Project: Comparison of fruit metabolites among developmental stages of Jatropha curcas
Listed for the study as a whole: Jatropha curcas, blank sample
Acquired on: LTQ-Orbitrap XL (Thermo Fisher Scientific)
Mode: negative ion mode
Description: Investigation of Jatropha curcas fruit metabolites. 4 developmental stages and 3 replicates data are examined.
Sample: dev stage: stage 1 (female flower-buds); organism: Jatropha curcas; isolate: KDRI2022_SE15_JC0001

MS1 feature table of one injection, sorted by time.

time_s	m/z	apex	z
342	244.834	5.1e5	-
342	172.899	4.5e5	-
342	298.994	4.3e5	-
342	306.834	3.4e5	-
342	182.834	2.8e5	-
342	307.058	1.5e5	-
343	191.019	8.1e5	-
343	362.897	7.5e5	-
343	424.897	5.2e5	-
343	384.078	2.9e5	-
343	268.879	2.1e5	-
343	245.057	2.1e5	-
343	112.896	1.7e5	-
343	300.049	1.4e5	-
345	132.946	5.5e5	-
345	292.959	2.8e5	-
345	416.916	2.4e5	-
345	131.046	1.8e5	-
345	256.936	1.8e5	-
345	282.962	1.7e5	-
345	134.943	1.4e5	-
345	214.049	1.4e5	-
347	162.921	8.2e5	-
347	267.963	6.9e5	-
347	205.963	6.1e5	-
347	277.023	5.5e5	-
347	412.965	5.0e5	-
347	528.165	4.2e5	1
347	259.022	4.1e5	-
347	342.984	3.8e5	-
347	215.036	3.5e5	-
347	575.078	2.8e5	1
347	164.917	2.5e5	-
347	215.029	2.2e5	-
347	395.913	1.7e5	-
347	246.038	1.4e5	-
348	259.981	6.9e5	-
348	147.030	6.5e5	-
348	365.939	5.9e5	-
348	375.009	3.9e5	-
348	357.958	3.3e5	-
348	446.079	3.2e5	1
348	457.096	2.6e5	-
348	274.937	2.1e5	-
348	637.078	1.8e5	1
348	372.913	1.6e5	-
348	404.983	1.4e5	-
350	307.007	7.3e5	1
350	224.921	5.9e5	-
350	327.984	3.1e5	-
350	288.996	2.7e5	-
350	735.055	2.4e5	-
350	428.856	2.1e5	-
350	202.941	1.4e5	-
352	222.025	1.2e6	-
352	292.923	9.9e5	-
352	565.047	5.2e5	1
352	322.897	5.1e5	-
352	385.945	3.8e5	-
352	697.099	3.7e5	-
352	284.941	3.4e5	-
352	629.096	3.3e5	1
352	455.080	2.9e5	-
352	314.916	2.8e5	-
352	134.993	2.2e5	-
352	341.015	2.1e5	-
352	208.962	1.8e5	-
352	194.937	1.7e5	-
352	483.922	1.6e5	-
352	420.874	1.5e5	-
352	761.175	1.4e5	-
354	231.895	9.1e5	1
354	355.088	7.8e5	1
354	445.083	6.2e5	-
354	453.064	5.5e5	1
354	434.037	5.1e5	-
354	377.963	4.3e5	1
354	110.985	3.1e5	-
354	200.980	3.0e5	-
354	367.064	2.8e5	-
354	438.097	2.1e5	-
354	727.073	2.0e5	-
354	276.960	2.0e5	-
354	857.239	1.9e5	-
354	336.981	1.9e5	-
354	281.015	1.8e5	-
354	391.064	1.7e5	-
354	171.006	1.7e5	-
354	663.198	1.7e5	1
354	126.944	1.7e5	-
354	323.945	1.4e5	-
354	613.138	1.4e5	-
355	359.083	1.2e6	1
355	299.025	8.3e5	1
355	305.064	4.8e5	1
355	1003.298	3.3e5	1
355	362.049	3.1e5	-
355	419.067	2.6e5	-
355	272.054	2.6e5	-
355	283.030	2.4e5	-
